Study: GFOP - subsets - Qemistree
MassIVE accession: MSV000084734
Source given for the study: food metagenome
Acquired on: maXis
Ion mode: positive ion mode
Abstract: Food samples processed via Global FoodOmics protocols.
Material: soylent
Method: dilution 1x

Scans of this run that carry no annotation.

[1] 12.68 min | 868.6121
157.127:4  283.266:2  309.285:4  310.290:2  864.610:2  865.580:2  866.142:4  866.603:2  866.645:2  866.941:12  868.617:100

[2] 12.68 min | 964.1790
157.124:3  309.284:5  604.550:2  651.513:2  960.663:2  961.188:4  961.695:6  962.199:8  964.179:100

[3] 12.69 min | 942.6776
117.094:2  157.125:2  939.655:2  940.194:6  940.683:2  940.994:2  942.669:100

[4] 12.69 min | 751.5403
309.289:8  747.756:5  749.838:5  751.542:100

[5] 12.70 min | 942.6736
117.093:2  157.127:2  309.282:2  310.291:1  323.303:1  939.672:2  940.181:3  940.298:2  940.676:5  942.671:100

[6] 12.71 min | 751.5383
309.285:5  725.514:5  725.846:6  726.181:6  726.509:2  747.757:4  748.001:11  748.190:3  748.258:3  748.513:4  749.011:2  749.520:5  749.831:3  751.538:100

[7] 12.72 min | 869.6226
117.096:4  157.126:3  175.136:6  309.287:4  866.268:3  866.612:7  866.837:3  866.931:69  867.130:4  867.266:91  867.602:75  867.935:39  868.122:7  869.618:100

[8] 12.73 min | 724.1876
117.094:45  175.136:50  186.128:58  313.204:38  389.259:52  447.300:53  505.345:50  600.521:43  622.501:39  720.494:100  720.830:82  721.167:61  721.490:48  722.501:52

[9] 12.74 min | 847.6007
117.093:2  157.124:3  175.136:2  309.283:4  505.350:1  844.118:2  844.239:1  844.613:2  844.911:1  845.115:2  845.580:2  845.925:1  846.100:1  847.603:100

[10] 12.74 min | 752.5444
186.127:4  309.284:4  387.245:2  726.176:5  726.515:4  749.182:2  749.514:7  749.846:7  750.180:5  750.519:7  750.755:4  750.852:4  751.032:4  752.541:100

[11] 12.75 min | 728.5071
725.169:2  725.507:85  725.746:3  725.842:100  725.992:2  726.176:73  726.511:34  726.844:14  728.505:10

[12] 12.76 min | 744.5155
115.077:2  175.134:2  323.299:2  445.284:2  461.208:3  600.515:2  725.837:2  740.855:2  741.180:2  741.452:8  742.459:4  742.527:4  742.844:2  744.515:100
